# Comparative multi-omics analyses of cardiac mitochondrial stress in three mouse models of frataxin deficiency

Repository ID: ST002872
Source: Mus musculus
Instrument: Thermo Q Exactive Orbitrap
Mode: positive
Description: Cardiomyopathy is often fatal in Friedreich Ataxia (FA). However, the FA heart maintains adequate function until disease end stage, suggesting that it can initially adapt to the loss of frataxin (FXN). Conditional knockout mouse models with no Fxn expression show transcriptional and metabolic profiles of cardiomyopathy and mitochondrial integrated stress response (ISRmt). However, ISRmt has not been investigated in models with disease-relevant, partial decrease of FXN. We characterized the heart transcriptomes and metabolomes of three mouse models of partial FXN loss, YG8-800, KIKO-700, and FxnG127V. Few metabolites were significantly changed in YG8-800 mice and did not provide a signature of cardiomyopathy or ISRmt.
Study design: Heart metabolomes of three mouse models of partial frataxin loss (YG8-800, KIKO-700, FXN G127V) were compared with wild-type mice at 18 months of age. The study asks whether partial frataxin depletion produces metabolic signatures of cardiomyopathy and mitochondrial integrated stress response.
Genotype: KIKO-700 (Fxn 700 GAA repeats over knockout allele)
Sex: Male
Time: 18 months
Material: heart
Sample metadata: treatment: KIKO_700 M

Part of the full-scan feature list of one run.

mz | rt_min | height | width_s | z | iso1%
142.123 | 11.51 | 7.1e4 | 367 | - | -
354.285 | 11.51 | 6.7e4 | 41 | - | -
345.106 | 11.51 | 6.2e4 | 9 | - | -
340.081 | 11.51 | 6.1e4 | 22 | - | -
539.088 | 11.51 | 5.8e4 | 13 | - | -
144.048 | 11.51 | 5.1e4 | 72 | - | -
148.499 | 11.51 | 5.1e4 | 12 | - | -
234.145 | 11.51 | 4.6e4 | 11 | - | -
156.065 | 11.51 | 4.2e4 | 15 | - | -
145.134 | 11.51 | 3.9e4 | 88 | - | -
198.043 | 11.53 | 1.5e5 | 13 | - | -
337.080 | 11.53 | 1.4e5 | 11 | - | -
282.118 | 11.53 | 1.1e5 | 13 | - | -
464.137 | 11.53 | 9.3e4 | 11 | - | -
502.096 | 11.53 | 8.4e4 | 11 | - | -
157.134 | 11.53 | 6.5e4 | 377 | - | -
85.028 | 11.53 | 6.3e4 | 10 | - | -
529.174 | 11.53 | 6.2e4 | 10 | - | -
230.051 | 11.53 | 6.1e4 | 15 | - | -
154.053 | 11.53 | 5.9e4 | 10 | - | -
162.055 | 11.53 | 5.7e4 | 45 | - | -
594.400 | 11.53 | 4.9e4 | 10 | - | -
374.037 | 11.53 | 4.7e4 | 11 | - | -
160.097 | 11.53 | 4.7e4 | 371 | - | -
345.084 | 11.53 | 4.4e4 | 9 | - | -
306.130 | 11.53 | 3.9e4 | 15 | - | -
480.114 | 11.55 | 3.5e5 | 12 | 1 | 14
214.091 | 11.55 | 2.8e5 | 25 | - | -
189.087 | 11.55 | 1.8e5 | 15 | - | -
317.095 | 11.55 | 1.4e5 | 12 | - | -
392.034 | 11.55 | 1.3e5 | 16 | - | -
172.061 | 11.55 | 1.3e5 | 13 | - | -
359.148 | 11.55 | 1.2e5 | 15 | - | -
339.077 | 11.55 | 1.1e5 | 12 | - | -
139.123 | 11.55 | 9.1e4 | 361 | - | -
488.107 | 11.55 | 8.2e4 | 11 | - | -
226.038 | 11.55 | 6.7e4 | 12 | - | -
178.086 | 11.55 | 6.5e4 | 7 | - | -
637.232 | 11.55 | 5.8e4 | 17 | - | -
147.055 | 11.55 | 5.4e4 | 143 | - | -
533.072 | 11.55 | 5.3e4 | 10 | - | -
275.171 | 11.55 | 4.9e4 | 9 | - | -
287.055 | 11.55 | 4.9e4 | 11 | - | -
159.100 | 11.55 | 4.5e4 | 27 | - | -
147.085 | 11.55 | 4.3e4 | 11 | - | -
181.097 | 11.55 | 4.2e4 | 372 | - | -
179.082 | 11.55 | 4.1e4 | 33 | - | -
164.067 | 11.55 | 3.8e4 | 21 | - | -
170.043 | 11.57 | 3.6e5 | 13 | - | -
124.087 | 11.57 | 3.5e5 | 387 | - | -
270.064 | 11.57 | 1.9e5 | 12 | - | -
339.065 | 11.57 | 1.7e5 | 11 | - | -
130.055 | 11.57 | 1.5e5 | 11 | - | -
466.124 | 11.57 | 1.2e5 | 10 | - | -
227.034 | 11.57 | 1.0e5 | 16 | - | -
332.095 | 11.57 | 9.8e4 | 5 | - | -
131.047 | 11.57 | 9.3e4 | 13 | - | -
319.120 | 11.57 | 8.7e4 | 22 | - | -
274.103 | 11.57 | 8.2e4 | 12 | - | -
304.100 | 11.57 | 7.9e4 | 11 | - | -
175.119 | 11.57 | 7.5e4 | 36 | - | -
613.178 | 11.57 | 6.6e4 | 9 | - | -
180.045 | 11.57 | 6.0e4 | 20 | - | -
110.071 | 11.57 | 6.0e4 | 28 | - | -
164.137 | 11.57 | 6.0e4 | 13 | - | -
319.072 | 11.57 | 5.8e4 | 11 | - | -
252.083 | 11.57 | 5.6e4 | 16 | - | -
128.082 | 11.57 | 4.6e4 | 360 | - | -
684.203 | 11.57 | 4.5e4 | 54 | - | -
158.118 | 11.57 | 4.4e4 | 49 | - | -
178.050 | 11.57 | 4.2e4 | 59 | - | -
273.066 | 11.57 | 4.1e4 | 9 | - | -
248.097 | 11.57 | 3.1e4 | 14 | - | -
274.069 | 11.60 | 2.9e5 | 16 | - | -
194.118 | 11.60 | 2.1e5 | 415 | - | -
132.054 | 11.60 | 1.3e5 | 13 | - | -
208.064 | 11.60 | 1.3e5 | 11 | - | -
268.060 | 11.60 | 1.2e5 | 16 | - | -
355.042 | 11.60 | 1.1e5 | 11 | - | -
361.059 | 11.60 | 1.0e5 | 11 | - | -
227.061 | 11.60 | 9.6e4 | 69 | - | -
115.095 | 11.60 | 7.1e4 | 378 | - | -
345.096 | 11.60 | 6.5e4 | 10 | - | -
206.114 | 11.60 | 6.4e4 | 13 | - | -
680.124 | 11.60 | 5.9e4 | 5 | - | -
225.196 | 11.60 | 5.0e4 | 46 | - | -
635.137 | 11.60 | 4.8e4 | 6 | - | -
199.108 | 11.60 | 3.9e4 | 202 | - | -
610.184 | 11.60 | 3.5e4 | 48 | - | -
293.084 | 11.62 | 3.4e5 | 17 | - | -
261.156 | 11.62 | 1.8e5 | 14 | - | -
259.151 | 11.62 | 7.6e4 | 17 | - | -
168.032 | 11.62 | 6.6e4 | 13 | - | -
309.165 | 11.62 | 4.9e4 | 10 | - | -
149.023 | 11.62 | 4.5e4 | 106 | - | -
259.191 | 11.62 | 3.9e4 | 60 | - | -
144.138 | 11.62 | 3.6e4 | 48 | - | -
790.105 | 11.64 | 1.8e5 | 14 | 1 | 25
296.051 | 11.64 | 1.2e5 | 12 | - | -
332.039 | 11.64 | 1.1e5 | 12 | - | -
180.087 | 11.64 | 8.4e4 | 18 | - | -
158.081 | 11.64 | 6.3e4 | 373 | - | -
436.143 | 11.64 | 5.3e4 | 6 | - | -
323.181 | 11.64 | 5.1e4 | 12 | - | -
172.170 | 11.64 | 4.4e4 | 320 | - | -
420.332 | 11.64 | 4.1e4 | 9 | - | -
212.085 | 11.64 | 4.0e4 | 21 | - | -
276.155 | 11.64 | 3.5e4 | 9 | - | -
236.073 | 11.64 | 3.3e4 | 25 | - | -
399.347 | 11.64 | 3.2e4 | 6 | - | -
466.099 | 11.66 | 9.0e4 | 6 | - | -
812.086 | 11.66 | 4.9e4 | 10 | - | -
559.096 | 11.66 | 4.8e4 | 15 | - | -
185.022 | 11.66 | 2.9e4 | 28 | - | -
176.071 | 11.66 | 2.8e4 | 12 | - | -
319.045 | 11.68 | 1.9e5 | 9 | - | -
254.069 | 11.68 | 6.2e4 | 14 | - | -
325.049 | 11.68 | 5.9e4 | 9 | - | -
341.027 | 11.68 | 5.4e4 | 8 | - | -
138.074 | 11.68 | 5.2e4 | 53 | - | -
836.177 | 11.68 | 5.1e4 | 9 | - | -
167.093 | 11.68 | 5.1e4 | 44 | - | -
347.044 | 11.68 | 4.6e4 | 6 | - | -
858.158 | 11.68 | 3.0e4 | 6 | - | -
120.081 | 11.68 | 3.0e4 | 17 | - | -
338.061 | 11.68 | 2.9e4 | 11 | - | -
347.229 | 11.70 | 1.7e5 | 16 | 1 | 21
285.119 | 11.70 | 1.4e5 | 16 | - | -
442.186 | 11.70 | 1.2e5 | 12 | - | -
303.067 | 11.70 | 9.8e4 | 9 | - | -
281.098 | 11.70 | 5.4e4 | 6 | - | -
122.077 | 11.70 | 5.3e4 | 14 | - | -
98.060 | 11.70 | 4.3e4 | 360 | - | -
199.039 | 11.70 | 3.6e4 | 52 | - | -
294.228 | 11.70 | 2.6e4 | 25 | - | -
114.111 | 11.70 | 2.5e4 | 10 | - | -
288.119 | 11.72 | 8.5e4 | 14 | - | -
365.113 | 11.72 | 8.5e4 | 12 | - | -
452.082 | 11.72 | 6.0e4 | 8 | - | -
114.062 | 11.72 | 4.7e4 | 16 | - | -
156.138 | 11.72 | 3.9e4 | 357 | - | -
421.112 | 11.72 | 3.8e4 | 6 | - | -
245.060 | 11.72 | 3.8e4 | 10 | - | -
328.125 | 11.72 | 3.6e4 | 9 | - | -
431.073 | 11.72 | 3.6e4 | 8 | - | -
255.065 | 11.72 | 3.6e4 | 6 | - | -
113.035 | 11.72 | 3.1e4 | 357 | - | -
387.095 | 11.72 | 3.1e4 | 8 | - | -
271.104 | 11.74 | 1.2e5 | 25 | - | -
316.079 | 11.74 | 7.6e4 | 18 | - | -
234.087 | 11.74 | 3.0e4 | 11 | - | -
157.061 | 11.76 | 2.6e5 | 13 | - | -
74.024 | 11.76 | 1.7e5 | 13 | - | -
175.071 | 11.76 | 1.4e5 | 11 | - | -
663.143 | 11.76 | 1.0e5 | 14 | - | -
134.050 | 11.76 | 9.1e4 | 9 | - | -
330.553 | 11.76 | 5.6e4 | 8 | - | -
114.071 | 11.76 | 5.1e4 | 59 | - | -
424.077 | 11.76 | 4.9e4 | 8 | - | -
557.116 | 11.76 | 4.2e4 | 6 | - | -
200.059 | 11.76 | 3.1e4 | 16 | - | -
403.255 | 11.76 | 2.9e4 | 8 | - | -
276.119 | 11.78 | 2.9e5 | 10 | 1 | 11
289.052 | 11.78 | 2.3e5 | 11 | 1 | 17
136.049 | 11.78 | 1.4e5 | 11 | - | -
438.067 | 11.78 | 1.2e5 | 11 | - | -
254.045 | 11.78 | 1.1e5 | 15 | - | -
422.089 | 11.78 | 9.0e4 | 10 | - | -
134.041 | 11.78 | 8.9e4 | 6 | - | -
117.102 | 11.78 | 7.5e4 | 381 | - | -
270.148 | 11.78 | 6.3e4 | 45 | - | -
291.040 | 11.78 | 6.0e4 | 13 | - | -
267.082 | 11.78 | 5.8e4 | 8 | - | -
291.069 | 11.78 | 4.4e4 | 13 | - | -
219.035 | 11.78 | 3.9e4 | 14 | - | -
257.062 | 11.78 | 3.4e4 | 13 | - | -
273.040 | 11.78 | 3.3e4 | 15 | - | -
193.983 | 11.78 | 3.3e4 | 9 | - | -
259.051 | 11.78 | 3.2e4 | 11 | - | -
156.027 | 11.80 | 1.7e5 | 11 | - | -
311.034 | 11.80 | 1.6e5 | 13 | 1 | 17
328.075 | 11.80 | 8.9e4 | 11 | - | -
527.159 | 11.80 | 6.3e4 | 23 | - | -
289.064 | 11.80 | 6.2e4 | 9 | - | -
446.060 | 11.80 | 5.7e4 | 10 | - | -
298.102 | 11.80 | 5.5e4 | 10 | - | -
273.119 | 11.80 | 5.0e4 | 11 | - | -
460.049 | 11.80 | 4.5e4 | 8 | - | -
255.059 | 11.80 | 4.5e4 | 9 | - | -
219.098 | 11.80 | 4.0e4 | 19 | - | -
134.052 | 11.80 | 3.9e4 | 6 | - | -
482.031 | 11.80 | 3.6e4 | 5 | - | -
249.108 | 11.80 | 3.6e4 | 8 | - | -
259.060 | 11.80 | 3.4e4 | 9 | - | -
213.018 | 11.80 | 3.4e4 | 11 | - | -
313.022 | 11.80 | 3.2e4 | 9 | - | -
288.083 | 11.80 | 3.0e4 | 17 | - | -
147.071 | 11.80 | 2.5e4 | 20 | - | -
250.051 | 11.82 | 1.7e5 | 27 | - | -
327.011 | 11.82 | 1.7e5 | 13 | - | -
